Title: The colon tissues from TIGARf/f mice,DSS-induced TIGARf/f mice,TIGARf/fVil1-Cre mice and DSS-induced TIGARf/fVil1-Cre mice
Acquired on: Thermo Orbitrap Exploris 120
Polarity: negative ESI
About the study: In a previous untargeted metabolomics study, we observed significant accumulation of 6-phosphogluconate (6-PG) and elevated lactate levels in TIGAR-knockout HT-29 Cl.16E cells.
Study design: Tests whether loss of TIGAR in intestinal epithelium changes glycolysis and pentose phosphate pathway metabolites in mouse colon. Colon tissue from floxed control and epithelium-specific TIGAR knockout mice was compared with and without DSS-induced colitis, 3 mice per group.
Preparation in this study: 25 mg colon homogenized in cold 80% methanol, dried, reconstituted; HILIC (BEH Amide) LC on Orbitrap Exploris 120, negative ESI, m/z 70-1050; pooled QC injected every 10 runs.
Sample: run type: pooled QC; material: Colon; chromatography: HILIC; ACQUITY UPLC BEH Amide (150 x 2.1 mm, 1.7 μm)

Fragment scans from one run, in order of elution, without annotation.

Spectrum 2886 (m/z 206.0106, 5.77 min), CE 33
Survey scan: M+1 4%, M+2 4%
79.957 <11>
124.007 <100>
202.079 <12>
203.086 <6>
206.010 <3>

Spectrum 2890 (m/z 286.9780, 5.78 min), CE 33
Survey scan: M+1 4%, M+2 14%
79.957 <10>
124.007 <100>
202.079 <7>
203.086 <4>
286.978 <9>

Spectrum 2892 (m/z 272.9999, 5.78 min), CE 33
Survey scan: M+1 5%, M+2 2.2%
79.957 <10>
81.953 <9>
116.929 <7>
124.007 <100>
126.003 <84>
201.071 <4>
202.079 <63>
203.086 <35>
273.000 <39>

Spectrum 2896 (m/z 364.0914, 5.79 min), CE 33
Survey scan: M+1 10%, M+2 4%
79.957 <6>
124.007 <82>
201.071 <8>
202.079 <100>
202.103 <5>
203.086 <47>

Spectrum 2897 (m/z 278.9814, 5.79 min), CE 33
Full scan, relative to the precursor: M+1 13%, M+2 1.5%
59.064 <3>
100.934 <28>
116.929 <7>
154.944 <7>
201.071 <8>
202.079 <100>
203.086 <50>
242.961 <7>
278.981 <24>

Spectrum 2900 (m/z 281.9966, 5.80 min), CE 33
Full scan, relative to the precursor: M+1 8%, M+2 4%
65.963 <3>
79.957 <10>
124.007 <100>
201.071 <8>
202.055 <4>
202.079 <94>
203.087 <52>
268.205 <3>
281.997 <37>

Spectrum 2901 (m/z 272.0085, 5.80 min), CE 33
79.957 <13>
124.007 <100>
125.012 <57>
201.071 <5>
202.055 <3>
202.079 <87>
203.086 <44>
272.006 <39>

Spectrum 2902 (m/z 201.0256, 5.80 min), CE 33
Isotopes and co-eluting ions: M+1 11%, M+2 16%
59.014 <100>
148.993 <3>
157.036 <6>
201.025 <62>

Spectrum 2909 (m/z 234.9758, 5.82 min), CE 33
59.014 <100>
87.983 <4>
124.007 <8>
131.973 <5>
162.041 <3>
175.963 <5>
190.984 <4>
201.070 <5>
202.079 <64>
203.086 <34>
234.975 <26>

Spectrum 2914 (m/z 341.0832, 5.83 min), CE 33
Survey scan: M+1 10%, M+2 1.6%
61.988 <100>
140.035 <6>
201.071 <3>
202.079 <35>
203.087 <20>
278.088 <15>
341.083 <12>

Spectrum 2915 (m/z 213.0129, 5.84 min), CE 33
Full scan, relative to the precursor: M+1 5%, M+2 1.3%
61.988 <100>
128.035 <44>
202.079 <8>
203.086 <5>
213.013 <33>

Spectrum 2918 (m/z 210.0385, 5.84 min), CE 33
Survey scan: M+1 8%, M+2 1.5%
84.991 <6>
128.035 <100>
202.079 <23>
203.086 <11>
210.039 <9>

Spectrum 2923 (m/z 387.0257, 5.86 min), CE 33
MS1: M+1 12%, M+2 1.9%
59.014 <82>
141.017 <100>
202.079 <41>
203.087 <23>
223.020 <24>
305.023 <22>

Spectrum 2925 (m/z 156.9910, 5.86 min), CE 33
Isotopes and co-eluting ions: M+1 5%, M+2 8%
59.014 <100>
112.923 <6>
156.991 <4>

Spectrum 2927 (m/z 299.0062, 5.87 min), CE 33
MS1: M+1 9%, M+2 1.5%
59.014 <43>
174.992 <13>
201.071 <8>
202.054 <3>
202.079 <100>
203.086 <55>
217.003 <79>

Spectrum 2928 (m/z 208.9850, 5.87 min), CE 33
59.014 <3>
61.988 <30>
79.958 <6>
121.030 <5>
124.007 <65>
127.001 <6>
201.071 <6>
202.079 <100>
203.086 <53>
208.985 <16>

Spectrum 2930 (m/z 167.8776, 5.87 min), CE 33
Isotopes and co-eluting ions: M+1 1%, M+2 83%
61.989 <10>
131.652 <9>
167.878 <100>

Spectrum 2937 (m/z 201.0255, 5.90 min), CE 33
59.014 <100>
61.988 <5>
119.017 <3>
157.036 <4>
159.015 <5>
201.026 <63>

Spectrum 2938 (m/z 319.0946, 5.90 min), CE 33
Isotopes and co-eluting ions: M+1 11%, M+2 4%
79.957 <16>
202.079 <32>
203.086 <17>
237.091 <100>
319.094 <23>

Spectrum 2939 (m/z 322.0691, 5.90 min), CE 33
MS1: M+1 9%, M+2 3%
61.988 <37>
79.957 <21>
201.071 <5>
202.079 <73>
203.086 <37>
237.091 <100>
322.069 <73>

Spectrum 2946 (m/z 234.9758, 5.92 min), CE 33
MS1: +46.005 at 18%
59.014 <87>
175.963 <6>
190.986 <4>
201.071 <4>
202.079 <100>
203.086 <53>
206.998 <3>
226.113 <3>
234.975 <30>

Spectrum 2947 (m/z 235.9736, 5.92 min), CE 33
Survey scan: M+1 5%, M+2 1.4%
59.014 <87>
191.984 <7>
201.071 <4>
202.079 <100>
202.103 <4>
203.087 <48>
235.974 <22>

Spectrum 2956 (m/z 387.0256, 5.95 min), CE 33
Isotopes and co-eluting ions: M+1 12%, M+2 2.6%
59.014 <80>
141.017 <100>
202.079 <45>
203.087 <24>
223.020 <23>
305.023 <21>

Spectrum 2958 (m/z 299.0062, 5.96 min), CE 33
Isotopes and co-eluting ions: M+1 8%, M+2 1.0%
59.014 <38>
174.993 <9>
201.071 <6>
202.079 <100>
203.087 <50>
217.003 <86>

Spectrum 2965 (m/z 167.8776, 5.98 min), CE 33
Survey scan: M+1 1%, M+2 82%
61.988 <14>
63.818 <6>
83.025 <11>
136.750 <7>
140.752 <7>
167.878 <100>

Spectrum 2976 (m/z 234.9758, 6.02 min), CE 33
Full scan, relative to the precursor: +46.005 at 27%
53.040 <3>
55.083 <3>
59.014 <80>
62.085 <4>
74.961 <3>
87.983 <4>
175.963 <4>
201.071 <9>
202.079 <100>
202.103 <4>
203.087 <54>
234.976 <23>

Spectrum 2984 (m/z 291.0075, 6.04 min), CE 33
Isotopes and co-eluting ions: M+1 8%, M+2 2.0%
59.014 <73>
127.001 <100>
141.017 <44>
202.079 <52>
203.086 <27>
209.003 <9>

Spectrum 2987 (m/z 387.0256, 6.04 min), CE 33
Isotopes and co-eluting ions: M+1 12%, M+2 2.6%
59.014 <62>
141.017 <100>
202.079 <4>
223.020 <25>
305.023 <25>

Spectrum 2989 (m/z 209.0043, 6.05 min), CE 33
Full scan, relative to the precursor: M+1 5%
59.014 <67>
124.007 <5>
127.001 <100>
141.017 <21>
201.072 <5>
202.079 <85>
203.086 <38>

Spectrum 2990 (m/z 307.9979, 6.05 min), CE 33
59.014 <19>
60.017 <8>
61.018 <7>
61.988 <60>
62.022 <4>
141.017 <9>
142.021 <9>
143.021 <7>
143.992 <36>
144.025 <8>
201.071 <6>
202.079 <100>
203.086 <45>

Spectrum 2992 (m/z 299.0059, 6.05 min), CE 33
59.014 <31>
91.918 <3>
174.993 <12>
201.072 <8>
202.079 <100>
202.103 <3>
203.086 <48>
217.003 <75>
217.029 <5>
271.160 <3>

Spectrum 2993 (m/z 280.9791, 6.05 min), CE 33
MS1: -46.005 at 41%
116.973 <33>
148.025 <3>
201.071 <8>
202.054 <5>
202.079 <100>
202.103 <4>
203.087 <47>
220.748 <3>

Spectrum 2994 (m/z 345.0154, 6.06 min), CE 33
59.014 <62>
99.006 <4>
141.017 <79>
181.010 <6>
201.071 <5>
202.079 <100>
202.104 <3>
203.086 <47>
223.021 <15>
263.013 <13>

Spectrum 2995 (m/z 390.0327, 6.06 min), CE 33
59.014 <35>
60.017 <8>
61.018 <8>
61.988 <100>
141.017 <26>
142.021 <16>
143.022 <13>
143.992 <82>
144.025 <9>
201.072 <4>
202.079 <70>
203.087 <39>
224.023 <3>
225.995 <22>
226.028 <7>
307.995 <4>
308.033 <8>

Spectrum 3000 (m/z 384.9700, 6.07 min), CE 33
168.989 <10>
201.071 <7>
202.079 <100>
203.086 <47>

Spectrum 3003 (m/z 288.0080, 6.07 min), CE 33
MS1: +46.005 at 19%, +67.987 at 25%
59.014 <7>
124.002 <22>
201.071 <5>
202.079 <100>
203.086 <54>

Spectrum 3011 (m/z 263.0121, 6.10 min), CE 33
59.014 <16>
141.017 <15>
201.071 <5>
202.079 <100>
202.104 <4>
203.087 <45>

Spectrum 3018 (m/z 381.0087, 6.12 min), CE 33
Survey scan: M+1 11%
54.970 <3>
59.014 <39>
174.992 <14>
201.072 <6>
202.079 <100>
203.086 <48>
216.977 <5>
217.003 <91>
217.028 <6>
299.006 <24>

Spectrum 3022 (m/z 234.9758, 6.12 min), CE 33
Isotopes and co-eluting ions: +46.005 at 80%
59.014 <65>
175.963 <5>
201.071 <8>
202.079 <100>
202.103 <3>
203.087 <50>
234.977 <15>

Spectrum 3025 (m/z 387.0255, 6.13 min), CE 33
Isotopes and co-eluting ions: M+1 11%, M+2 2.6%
59.014 <73>
141.017 <100>
202.079 <6>
203.087 <3>
223.020 <24>
305.023 <22>

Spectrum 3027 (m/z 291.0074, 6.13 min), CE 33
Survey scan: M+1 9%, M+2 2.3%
59.014 <23>
127.001 <35>
141.016 <13>
201.072 <5>
202.079 <100>
203.087 <52>
209.004 <4>

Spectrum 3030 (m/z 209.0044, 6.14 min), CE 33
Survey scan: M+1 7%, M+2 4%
59.014 <9>
61.988 <4>
124.007 <8>
127.002 <10>
201.071 <5>
202.079 <100>
203.086 <49>

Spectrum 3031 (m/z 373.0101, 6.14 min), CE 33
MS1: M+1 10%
59.014 <17>
127.001 <30>
141.017 <21>
148.858 <3>
201.071 <7>
202.079 <100>
203.087 <46>
209.005 <8>
223.019 <4>
291.008 <5>

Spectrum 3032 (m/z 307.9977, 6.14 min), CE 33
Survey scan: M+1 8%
61.988 <33>
143.991 <19>
201.072 <8>
202.079 <100>
203.087 <49>

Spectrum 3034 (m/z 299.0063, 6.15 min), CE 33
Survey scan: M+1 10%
59.014 <44>
174.993 <17>
201.071 <5>
202.079 <97>
203.087 <54>
216.976 <5>
217.003 <100>

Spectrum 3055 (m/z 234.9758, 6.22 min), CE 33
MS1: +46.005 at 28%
59.014 <100>
87.989 <5>
139.058 <5>
176.886 <4>
202.079 <63>
203.086 <31>
214.839 <6>
216.911 <5>
234.976 <35>

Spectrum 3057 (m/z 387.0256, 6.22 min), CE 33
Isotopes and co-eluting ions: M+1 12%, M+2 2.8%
59.014 <74>
141.017 <100>
202.079 <17>
203.086 <8>
223.020 <22>
305.023 <20>

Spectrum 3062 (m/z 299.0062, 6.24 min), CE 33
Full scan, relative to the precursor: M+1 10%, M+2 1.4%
59.014 <47>
174.993 <13>
202.079 <43>
203.086 <20>
216.976 <5>
217.003 <100>
217.028 <6>
256.116 <3>

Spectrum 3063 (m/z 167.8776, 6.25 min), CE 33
61.988 <7>
83.025 <13>
129.924 <6>
167.877 <100>

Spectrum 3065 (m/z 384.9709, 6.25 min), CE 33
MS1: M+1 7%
168.989 <14>
201.072 <6>
202.079 <100>
202.103 <3>
203.087 <45>

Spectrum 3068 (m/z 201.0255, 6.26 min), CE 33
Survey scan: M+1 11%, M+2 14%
59.014 <100>
157.036 <5>
159.015 <5>
201.026 <66>
